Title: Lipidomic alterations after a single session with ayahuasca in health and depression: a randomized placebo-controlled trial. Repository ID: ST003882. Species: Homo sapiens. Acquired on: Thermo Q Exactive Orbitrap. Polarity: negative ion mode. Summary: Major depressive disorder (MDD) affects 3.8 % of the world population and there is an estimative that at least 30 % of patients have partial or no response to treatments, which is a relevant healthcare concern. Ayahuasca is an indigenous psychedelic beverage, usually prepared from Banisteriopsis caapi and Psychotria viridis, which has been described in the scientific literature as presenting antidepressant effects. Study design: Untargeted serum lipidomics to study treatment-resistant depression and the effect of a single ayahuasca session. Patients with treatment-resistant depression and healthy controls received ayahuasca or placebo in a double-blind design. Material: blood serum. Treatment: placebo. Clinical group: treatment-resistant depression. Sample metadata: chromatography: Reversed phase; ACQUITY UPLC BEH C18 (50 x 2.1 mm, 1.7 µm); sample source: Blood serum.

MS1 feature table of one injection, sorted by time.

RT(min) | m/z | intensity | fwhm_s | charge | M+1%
10.77 | 897.3472 | 2.0e5 | 11 | - | -
10.77 | 199.1341 | 2.0e5 | 4 | - | -
10.77 | 431.0300 | 1.9e5 | 6 | - | -
10.78 | 749.7025 | 2.9e5 | 8 | - | -
10.78 | 192.1395 | 2.4e5 | 18 | - | -
10.78 | 410.8879 | 2.4e5 | 5 | - | -
10.78 | 651.2469 | 2.4e5 | 4 | - | -
10.78 | 183.1026 | 2.3e5 | 14 | - | -
10.78 | 126.9050 | 2.0e5 | 4 | - | -
10.78 | 217.0897 | 2.0e5 | 9 | - | -
10.80 | 442.9798 | 2.5e5 | 6 | - | -
10.80 | 257.0520 | 2.4e5 | 17 | - | -
10.80 | 334.9384 | 2.3e5 | 31 | - | -
10.80 | 345.1920 | 2.2e5 | 4 | - | -
10.80 | 500.9166 | 2.2e5 | 26 | - | -
10.81 | 900.5950 | 2.8e5 | 32 | - | -
10.81 | 275.9714 | 1.9e5 | 14 | - | -
10.82 | 592.9216 | 3.4e5 | 8 | - | -
10.82 | 168.9142 | 2.2e5 | 5 | - | -
10.83 | 621.0015 | 3.3e5 | 30 | - | -
10.83 | 252.9786 | 3.1e5 | 15 | - | -
10.83 | 483.0016 | 2.6e5 | 19 | - | -
10.83 | 371.2075 | 2.2e5 | 9 | - | -
10.84 | 275.0263 | 3.1e5 | 41 | - | -
10.84 | 101.0608 | 2.5e5 | 9 | - | -
10.84 | 745.7077 | 2.5e5 | 7 | - | -
10.84 | 301.2022 | 2.2e5 | 9 | - | -
10.84 | 225.1134 | 2.1e5 | 6 | - | -
10.85 | 104.3034 | 1.6e5 | 6 | - | -
10.87 | 438.9792 | 2.5e5 | 9 | - | -
10.87 | 309.1738 | 2.0e5 | 3 | - | -
10.87 | 203.0297 | 1.8e5 | 6 | - | -
10.88 | 623.5732 | 3.8e5 | 4 | - | -
10.88 | 653.5366 | 3.3e5 | 4 | - | -
10.88 | 417.3224 | 2.5e5 | 9 | - | -
10.88 | 183.0330 | 2.1e5 | 23 | - | -
10.88 | 585.3308 | 2.0e5 | 6 | - | -
10.88 | 401.1813 | 1.8e5 | 8 | - | -
10.89 | 327.2538 | 3.0e5 | 3 | - | -
10.89 | 760.4053 | 2.6e5 | 6 | - | -
10.89 | 902.5894 | 2.5e5 | 6 | - | -
10.89 | 203.9826 | 2.1e5 | 17 | - | -
10.89 | 359.2079 | 2.1e5 | 16 | - | -
10.89 | 647.6349 | 1.8e5 | 12 | - | -
10.90 | 689.5578 | 2.9e5 | 18 | - | -
10.90 | 216.0044 | 2.7e5 | 21 | - | -
10.90 | 217.0882 | 2.5e5 | 60 | - | -
10.90 | 186.1136 | 2.3e5 | 7 | - | -
10.90 | 224.9929 | 2.3e5 | 12 | - | -
10.90 | 293.8914 | 2.2e5 | 6 | - | -
10.92 | 605.4633 | 3.4e5 | 9 | - | -
10.92 | 803.7501 | 2.7e5 | 6 | - | -
10.92 | 151.0400 | 2.2e5 | 16 | - | -
10.92 | 338.2397 | 2.2e5 | 15 | - | -
10.92 | 209.9692 | 2.1e5 | 10 | - | -
10.92 | 285.1345 | 1.8e5 | 4 | - | -
10.93 | 529.4628 | 3.0e5 | 4 | - | -
10.93 | 228.0453 | 2.7e5 | 10 | - | -
10.93 | 194.9887 | 2.6e5 | 20 | - | -
10.93 | 432.9505 | 2.3e5 | 10 | - | -
10.93 | 375.2387 | 2.0e5 | 9 | - | -
10.93 | 327.1449 | 1.8e5 | 7 | - | -
10.93 | 168.0198 | 1.7e5 | 7 | - | -
10.94 | 684.5975 | 3.5e5 | 23 | - | -
10.94 | 510.9183 | 2.6e5 | 9 | - | -
10.94 | 172.1425 | 2.0e5 | 15 | - | -
10.94 | 193.9618 | 1.6e5 | 4 | - | -
10.95 | 464.0158 | 3.3e5 | 42 | - | -
10.95 | 297.0081 | 3.2e5 | 47 | - | -
10.95 | 931.5141 | 2.5e5 | 13 | - | -
10.95 | 791.7497 | 2.2e5 | 6 | - | -
10.96 | 478.9855 | 2.5e5 | 5 | - | -
10.96 | 280.9794 | 2.1e5 | 14 | - | -
10.96 | 287.0448 | 1.9e5 | 9 | - | -
10.98 | 405.2676 | 3.1e5 | 6 | - | -
10.98 | 309.2050 | 2.7e5 | 6 | - | -
10.98 | 417.2498 | 2.3e5 | 10 | - | -
10.98 | 215.1289 | 2.2e5 | 12 | - | -
10.99 | 759.4035 | 3.3e5 | 17 | - | -
10.99 | 284.0303 | 3.1e5 | 72 | - | -
10.99 | 358.9619 | 2.5e5 | 7 | - | -
10.99 | 549.3648 | 2.3e5 | 18 | - | -
10.99 | 437.0265 | 2.1e5 | 7 | - | -
10.99 | 285.2707 | 2.0e5 | 6 | - | -
11.00 | 198.9756 | 2.4e5 | 34 | - | -
11.00 | 456.9348 | 2.0e5 | 16 | - | -
11.00 | 203.0297 | 1.7e5 | 6 | - | -
11.01 | 627.5594 | 3.7e5 | 6 | - | -
11.01 | 203.9907 | 2.2e5 | 7 | - | -
11.01 | 952.8284 | 2.2e5 | 3 | - | -
11.01 | 255.1239 | 2.2e5 | 11 | - | -
11.01 | 104.3034 | 1.5e5 | 6 | - | -
11.02 | 655.5821 | 3.0e5 | 4 | - | -
11.02 | 459.3275 | 2.7e5 | 16 | - | -
11.02 | 405.2132 | 2.0e5 | 5 | - | -
11.02 | 521.2372 | 1.9e5 | 4 | - | -
11.03 | 125.0431 | 2.6e5 | 16 | - | -
11.03 | 433.2080 | 2.6e5 | 16 | - | -
11.03 | 287.1503 | 2.2e5 | 6 | - | -
11.05 | 323.2207 | 2.5e5 | 19 | - | -
11.05 | 395.3895 | 1.8e5 | 6 | - | -
11.06 | 239.1285 | 2.7e5 | 11 | - | -
11.06 | 789.7703 | 2.5e5 | 9 | - | -
11.06 | 216.9887 | 2.4e5 | 14 | - | -
11.06 | 337.2052 | 2.1e5 | 6 | - | -
11.06 | 932.5169 | 2.0e5 | 4 | - | -
11.06 | 156.0013 | 1.8e5 | 6 | - | -
11.08 | 1042.5293 | 3.3e5 | 18 | - | -
11.08 | 429.2495 | 2.5e5 | 16 | - | -
11.08 | 389.2183 | 2.0e5 | 11 | - | -
11.09 | 909.5643 | 3.7e5 | 11 | - | -
11.09 | 447.2713 | 2.8e5 | 24 | - | -
11.09 | 889.5122 | 2.5e5 | 11 | - | -
11.09 | 173.0041 | 2.2e5 | 9 | - | -
11.11 | 358.9620 | 3.1e5 | 9 | - | -
11.11 | 806.6190 | 3.0e5 | 4 | - | -
11.11 | 327.1449 | 2.3e5 | 10 | - | -
11.11 | 309.1735 | 2.3e5 | 8 | - | -
11.11 | 155.1076 | 2.3e5 | 6 | - | -
11.11 | 473.2390 | 2.1e5 | 9 | - | -
11.12 | 1004.5550 | 3.2e5 | 17 | - | -
11.12 | 215.1652 | 2.2e5 | 5 | - | -
11.12 | 285.1344 | 1.9e5 | 9 | - | -
11.13 | 287.1138 | 2.6e5 | 14 | - | -
11.13 | 457.2448 | 2.1e5 | 9 | - | -
11.13 | 453.3956 | 1.9e5 | 3 | - | -
11.13 | 225.9944 | 1.8e5 | 6 | - | -
11.14 | 361.2235 | 3.0e5 | 24 | - | -
11.14 | 877.5303 | 2.9e5 | 15 | - | -
11.14 | 341.2698 | 2.3e5 | 7 | - | -
11.14 | 401.1816 | 2.1e5 | 6 | - | -
11.14 | 801.5514 | 1.7e5 | 3 | - | -
11.15 | 1004.6091 | 2.6e5 | 9 | - | -
11.15 | 101.0607 | 2.5e5 | 20 | - | -
11.16 | 523.2564 | 2.9e5 | 16 | - | -
11.16 | 438.9790 | 2.3e5 | 7 | - | -
11.16 | 1063.5750 | 2.3e5 | 4 | - | -
11.18 | 257.0519 | 2.5e5 | 15 | - | -
11.18 | 831.8168 | 2.5e5 | 4 | - | -
11.18 | 419.2401 | 2.3e5 | 8 | - | -
11.18 | 266.1514 | 1.5e5 | 4 | - | -
11.19 | 150.0017 | 2.3e5 | 27 | - | -
11.20 | 1007.5836 | 3.4e5 | 8 | - | -
11.20 | 615.2695 | 2.7e5 | 5 | - | -
11.20 | 125.0431 | 2.5e5 | 9 | - | -
11.20 | 287.1867 | 2.3e5 | 6 | - | -
11.21 | 194.9886 | 1.6e5 | 4 | - | -
11.22 | 479.4835 | 3.5e5 | 17 | - | -
11.24 | 1006.5810 | 3.6e5 | 4 | - | -
11.24 | 276.9588 | 3.5e5 | 75 | - | -
11.24 | 399.2388 | 2.0e5 | 5 | - | -
11.25 | 747.5816 | 3.7e5 | 13 | - | -
11.25 | 469.0292 | 3.6e5 | 87 | - | -
11.25 | 287.0448 | 3.5e5 | 4 | - | -
11.25 | 280.9789 | 3.4e5 | 79 | - | -
11.25 | 1003.6065 | 3.1e5 | 14 | - | -
11.25 | 591.3184 | 2.5e5 | 37 | - | -
11.25 | 911.6142 | 2.2e5 | 7 | - | -
11.25 | 617.3237 | 2.1e5 | 7 | - | -
11.25 | 232.9790 | 2.1e5 | 5 | - | -
11.25 | 140.9722 | 2.0e5 | 31 | - | -
11.26 | 509.3548 | 3.1e5 | 9 | - | -
11.26 | 406.2884 | 2.8e5 | 19 | - | -
11.26 | 756.5685 | 2.8e5 | 13 | - | -
11.26 | 188.0352 | 2.7e5 | 5 | - | -
11.26 | 977.9214 | 2.7e5 | 17 | - | -
11.26 | 309.1734 | 2.3e5 | 3 | - | -
11.26 | 245.1394 | 2.2e5 | 6 | - | -
11.26 | 353.2159 | 1.8e5 | 7 | - | -
11.26 | 102.8509 | 1.7e5 | 9 | - | -
11.27 | 871.5931 | 3.7e5 | 12 | 1 | 82
11.27 | 217.0135 | 3.7e5 | 9 | - | -
11.27 | 621.0013 | 2.9e5 | 44 | - | -
11.27 | 989.5733 | 2.6e5 | 4 | - | -
11.27 | 476.9835 | 2.5e5 | 5 | - | -
11.27 | 722.5136 | 2.2e5 | 4 | - | -
11.27 | 453.3948 | 1.9e5 | 6 | - | -
11.30 | 898.6101 | 2.7e5 | 6 | - | -
11.30 | 1112.5699 | 2.5e5 | 8 | 1 | 100
11.30 | 1111.5696 | 2.2e5 | 7 | - | -
11.31 | 897.6399 | 3.3e5 | 9 | - | -
11.31 | 873.5874 | 2.5e5 | 11 | - | -
11.32 | 139.0765 | 1.6e5 | 8 | - | -
11.33 | 999.8640 | 2.2e5 | 6 | - | -
11.33 | 183.0330 | 2.0e5 | 6 | - | -
11.35 | 627.0180 | 2.6e5 | 29 | - | -
11.35 | 519.1493 | 2.5e5 | 13 | - | -
11.35 | 365.2366 | 2.1e5 | 5 | - | -
11.35 | 561.2884 | 1.9e5 | 10 | - | -
11.36 | 843.8536 | 3.1e5 | 9 | - | -
11.36 | 198.9756 | 3.1e5 | 27 | - | -
11.36 | 487.2906 | 2.7e5 | 23 | - | -
11.36 | 383.2806 | 2.2e5 | 3 | - | -
11.36 | 471.2596 | 2.2e5 | 4 | - | -
11.36 | 531.3174 | 2.0e5 | 13 | - | -
11.36 | 407.2825 | 1.5e5 | 5 | - | -
11.37 | 850.6325 | 3.7e5 | 12 | 1 | 49
11.37 | 926.5803 | 2.1e5 | 6 | - | -
11.37 | 144.1111 | 2.0e5 | 5 | - | -
11.38 | 213.0154 | 2.8e5 | 11 | - | -
11.38 | 297.0079 | 2.4e5 | 11 | - | -
11.38 | 209.0671 | 2.2e5 | 8 | - | -
11.39 | 327.1902 | 2.1e5 | 6 | - | -
11.39 | 241.0712 | 2.0e5 | 7 | - | -
11.40 | 662.6904 | 3.3e5 | 5 | - | -
11.40 | 194.9886 | 2.3e5 | 21 | - | -
11.40 | 523.2563 | 2.2e5 | 7 | - | -
11.40 | 314.1686 | 1.7e5 | 6 | - | -
11.42 | 343.2124 | 2.0e5 | 10 | - | -
11.42 | 273.0983 | 2.0e5 | 13 | - | -
11.42 | 409.3324 | 1.9e5 | 7 | - | -
11.42 | 165.0669 | 1.6e5 | 10 | - | -
11.43 | 141.0112 | 3.5e5 | 93 | - | -
11.43 | 521.5302 | 3.5e5 | 14 | - | -
11.43 | 202.9969 | 2.3e5 | 26 | - | -
11.43 | 669.2959 | 2.2e5 | 6 | - | -
11.43 | 213.0768 | 2.1e5 | 8 | - | -
11.43 | 668.6026 | 1.6e5 | 14 | - | -
11.44 | 886.9045 | 2.5e5 | 4 | - | -
11.44 | 700.6176 | 2.5e5 | 14 | - | -
11.44 | 885.9004 | 2.2e5 | 7 | - | -
11.45 | 485.3082 | 2.4e5 | 5 | - | -
11.45 | 418.2158 | 1.7e5 | 6 | - | -
11.45 | 319.1399 | 1.7e5 | 6 | - | -
11.46 | 257.0519 | 2.2e5 | 17 | - | -
11.46 | 257.1759 | 2.2e5 | 8 | - | -
11.46 | 231.1238 | 1.7e5 | 4 | - | -
11.48 | 141.0123 | 2.4e5 | 20 | - | -
11.48 | 318.9952 | 2.1e5 | 7 | - | -
11.48 | 459.2242 | 1.8e5 | 4 | - | -
11.48 | 145.0870 | 1.8e5 | 21 | - | -
11.49 | 483.1733 | 2.4e5 | 17 | - | -
11.49 | 410.1624 | 2.1e5 | 17 | - | -
11.49 | 335.1267 | 2.0e5 | 13 | - | -
11.49 | 523.3306 | 2.0e5 | 4 | - | -
11.49 | 396.9311 | 1.6e5 | 6 | - | -
11.50 | 203.0927 | 1.9e5 | 22 | - | -
11.50 | 264.1607 | 1.9e5 | 14 | - | -
11.50 | 225.9946 | 1.8e5 | 9 | - | -
11.50 | 413.2905 | 1.5e5 | 6 | - | -
11.51 | 131.0713 | 2.0e5 | 9 | - | -
11.51 | 495.2252 | 1.9e5 | 5 | - | -
11.51 | 199.0527 | 1.6e5 | 4 | - | -
11.51 | 443.0457 | 1.5e5 | 7 | - | -
11.52 | 377.9668 | 2.0e5 | 26 | - | -
11.52 | 369.1915 | 1.9e5 | 10 | - | -
11.52 | 150.0018 | 1.9e5 | 5 | - | -
11.52 | 593.2773 | 1.8e5 | 18 | - | -
11.52 | 517.2649 | 1.6e5 | 9 | - | -
11.52 | 167.0712 | 1.4e5 | 6 | - | -
11.54 | 133.9917 | 2.7e5 | 18 | - | -
11.54 | 224.9928 | 2.0e5 | 5 | - | -
11.55 | 717.7495 | 3.5e5 | 9 | 1 | 60
11.55 | 491.2486 | 1.8e5 | 9 | - | -
11.55 | 340.2939 | 1.5e5 | 7 | - | -
11.56 | 465.9867 | 2.6e5 | 12 | - | -
11.56 | 447.2712 | 2.6e5 | 19 | - | -
11.56 | 287.0448 | 2.2e5 | 15 | - | -
11.56 | 406.2886 | 2.2e5 | 4 | - | -
11.56 | 477.3252 | 2.1e5 | 9 | - | -
11.56 | 359.2440 | 2.1e5 | 12 | - | -
11.56 | 848.6544 | 2.0e5 | 4 | - | -
11.57 | 487.2546 | 2.6e5 | 66 | - | -
11.57 | 441.0177 | 2.3e5 | 5 | - | -
11.57 | 337.2053 | 2.3e5 | 7 | - | -
11.57 | 494.3414 | 2.2e5 | 17 | - | -
11.57 | 327.2177 | 2.2e5 | 16 | - | -
11.57 | 543.3176 | 1.7e5 | 7 | - | -
11.57 | 297.2071 | 1.6e5 | 9 | - | -
11.58 | 217.0138 | 3.7e5 | 24 | - | -
11.58 | 173.0042 | 2.8e5 | 35 | - | -
11.58 | 489.1911 | 2.8e5 | 40 | - | -
11.58 | 243.0874 | 2.7e5 | 9 | - | -
11.58 | 126.9050 | 2.2e5 | 14 | - | -
11.58 | 296.0655 | 2.1e5 | 13 | - | -
11.58 | 349.1420 | 2.1e5 | 8 | - | -
11.58 | 311.1269 | 1.9e5 | 5 | - | -
11.58 | 257.2396 | 1.9e5 | 9 | - | -
11.58 | 267.1237 | 1.9e5 | 11 | - | -
11.60 | 519.1490 | 2.6e5 | 4 | - | -
11.60 | 255.1603 | 2.1e5 | 6 | - | -
11.61 | 759.7957 | 3.4e5 | 6 | - | -
11.61 | 139.0765 | 2.5e5 | 28 | - | -
11.61 | 318.9952 | 2.0e5 | 9 | - | -
11.61 | 459.2962 | 1.9e5 | 6 | - | -
11.61 | 214.1086 | 1.8e5 | 7 | - | -
11.62 | 847.6518 | 2.8e5 | 19 | - | -
11.62 | 385.2232 | 2.1e5 | 14 | - | -
11.62 | 413.2546 | 1.7e5 | 9 | - | -
11.63 | 577.5925 | 3.0e5 | 12 | - | -
11.63 | 540.3469 | 2.4e5 | 7 | - | -
11.63 | 443.2285 | 2.3e5 | 26 | - | -
11.63 | 469.1578 | 2.2e5 | 32 | - | -
11.63 | 1164.8957 | 2.1e5 | 12 | - | -
11.65 | 457.2807 | 2.8e5 | 69 | - | -
11.65 | 787.8276 | 2.8e5 | 6 | - | -
11.65 | 495.4420 | 2.1e5 | 4 | - | -
11.65 | 233.1030 | 2.1e5 | 9 | - | -
11.66 | 407.2827 | 2.2e5 | 6 | - | -
11.66 | 231.1237 | 2.1e5 | 11 | - | -
11.66 | 282.2520 | 1.9e5 | 6 | - | -
11.66 | 517.2651 | 1.6e5 | 7 | - | -
11.67 | 329.2332 | 3.4e5 | 94 | - | -
11.67 | 409.4052 | 2.7e5 | 9 | - | -
11.67 | 383.3166 | 2.0e5 | 9 | - | -
11.67 | 478.2293 | 1.8e5 | 7 | - | -
11.67 | 353.1732 | 1.8e5 | 4 | - | -
11.68 | 300.0808 | 2.4e5 | 7 | - | -
11.68 | 306.0266 | 1.7e5 | 6 | - | -
11.69 | 285.1709 | 3.1e5 | 93 | - | -
11.69 | 358.9618 | 3.0e5 | 38 | - | -
11.69 | 243.1964 | 2.3e5 | 8 | - | -
11.69 | 385.2596 | 2.2e5 | 17 | - | -
11.69 | 381.1684 | 2.0e5 | 12 | - | -
11.69 | 313.2750 | 1.7e5 | 4 | - | -
11.71 | 289.1658 | 3.6e5 | 110 | - | -
11.71 | 399.2026 | 3.1e5 | 81 | - | -
11.71 | 127.0400 | 2.7e5 | 30 | - | -
11.71 | 477.2336 | 2.3e5 | 7 | - | -
11.71 | 436.1823 | 2.2e5 | 14 | - | -
11.71 | 1163.8946 | 2.1e5 | 7 | - | -
11.71 | 329.1971 | 2.0e5 | 10 | - | -
11.71 | 187.0099 | 2.0e5 | 8 | - | -
11.71 | 371.2439 | 1.9e5 | 4 | - | -
11.71 | 514.3049 | 1.8e5 | 6 | - | -
11.71 | 281.1744 | 1.7e5 | 7 | - | -
11.72 | 327.1450 | 3.5e5 | 95 | - | -
11.72 | 197.1183 | 1.9e5 | 6 | - | -
11.72 | 339.1578 | 1.7e5 | 6 | - | -
11.73 | 338.2395 | 3.2e5 | 98 | - | -
11.73 | 159.1025 | 2.7e5 | 103 | - | -
11.73 | 450.1980 | 2.4e5 | 36 | - | -
11.73 | 431.1917 | 2.3e5 | 13 | - | -
11.73 | 206.1551 | 2.3e5 | 9 | - | -
11.74 | 311.2591 | 3.1e5 | 82 | - | -
11.74 | 503.2861 | 3.1e5 | 84 | - | -
11.74 | 135.0452 | 2.3e5 | 48 | - | -
11.74 | 343.2488 | 1.7e5 | 4 | - | -
11.74 | 125.0608 | 1.6e5 | 9 | - | -
11.74 | 216.9182 | 1.5e5 | 9 | - | -
11.75 | 429.2492 | 3.5e5 | 91 | - | -
11.75 | 158.1266 | 3.1e5 | 135 | - | -
11.75 | 687.5711 | 2.4e5 | 12 | - | -
11.75 | 523.2560 | 2.4e5 | 26 | - | -
11.75 | 668.6021 | 2.3e5 | 13 | - | -
11.75 | 397.1616 | 2.2e5 | 31 | - | -
11.75 | 144.1110 | 2.2e5 | 10 | - | -
11.75 | 209.0671 | 2.0e5 | 5 | - | -
11.75 | 369.1914 | 1.9e5 | 21 | - | -
11.77 | 417.2495 | 3.3e5 | 94 | - | -
11.77 | 271.1553 | 2.8e5 | 109 | - | -
11.77 | 495.4418 | 2.2e5 | 10 | - | -
11.77 | 395.3526 | 1.8e5 | 4 | - | -
11.77 | 415.1740 | 1.6e5 | 5 | - | -
11.78 | 377.2181 | 3.0e5 | 75 | - | -
11.78 | 245.1394 | 2.7e5 | 24 | - | -
11.78 | 543.2831 | 2.4e5 | 5 | - | -
11.78 | 365.2362 | 2.3e5 | 31 | - | -
11.78 | 320.1100 | 2.2e5 | 5 | - | -
11.78 | 387.2388 | 2.1e5 | 29 | - | -
11.78 | 431.2651 | 2.1e5 | 14 | - | -
11.78 | 491.2483 | 2.0e5 | 12 | - | -
11.78 | 224.0233 | 2.0e5 | 6 | - | -
11.78 | 520.9710 | 1.9e5 | 4 | - | -
11.78 | 413.2906 | 1.9e5 | 5 | - | -
11.78 | 369.2646 | 1.7e5 | 5 | - | -
11.78 | 349.1421 | 1.5e5 | 4 | - | -
11.79 | 507.4780 | 3.6e5 | 49 | - | -
11.79 | 473.2388 | 2.9e5 | 79 | - | -
11.79 | 341.1603 | 2.9e5 | 51 | - | -
11.79 | 231.0873 | 2.9e5 | 80 | - | -
11.79 | 491.2858 | 2.1e5 | 4 | - | -
11.79 | 149.0607 | 2.0e5 | 23 | - | -
11.79 | 281.1749 | 1.9e5 | 7 | - | -
11.79 | 233.1029 | 1.9e5 | 6 | - | -
11.79 | 323.1264 | 1.6e5 | 7 | - | -
11.80 | 459.2238 | 2.4e5 | 15 | - | -
11.80 | 315.2541 | 2.2e5 | 22 | - | -
11.80 | 467.3740 | 2.0e5 | 12 | - | -
11.80 | 387.2754 | 1.8e5 | 12 | - | -
11.80 | 515.3221 | 1.8e5 | 3 | - | -
11.80 | 287.0448 | 1.8e5 | 9 | - | -
11.81 | 261.1344 | 3.2e5 | 69 | - | -
11.81 | 325.2007 | 2.9e5 | 88 | - | -
11.81 | 166.0872 | 2.3e5 | 24 | - | -
11.81 | 141.0123 | 2.2e5 | 31 | - | -
11.81 | 483.1734 | 2.2e5 | 10 | - | -
11.81 | 197.9630 | 2.2e5 | 5 | - | -
11.81 | 211.0588 | 2.0e5 | 22 | - | -
11.81 | 389.2902 | 1.9e5 | 18 | - | -
11.81 | 377.1821 | 1.9e5 | 23 | - | -
11.81 | 427.2341 | 1.8e5 | 20 | - | -
11.83 | 301.1294 | 3.7e5 | 81 | - | -
11.83 | 408.1897 | 3.4e5 | 105 | - | -
11.83 | 198.1135 | 2.8e5 | 24 | - | -
11.83 | 475.2909 | 2.8e5 | 40 | - | -
11.83 | 396.1464 | 2.2e5 | 20 | - | -
11.83 | 203.0296 | 1.9e5 | 9 | - | -
11.83 | 481.2215 | 1.8e5 | 6 | - | -
11.83 | 399.2752 | 1.7e5 | 5 | - | -
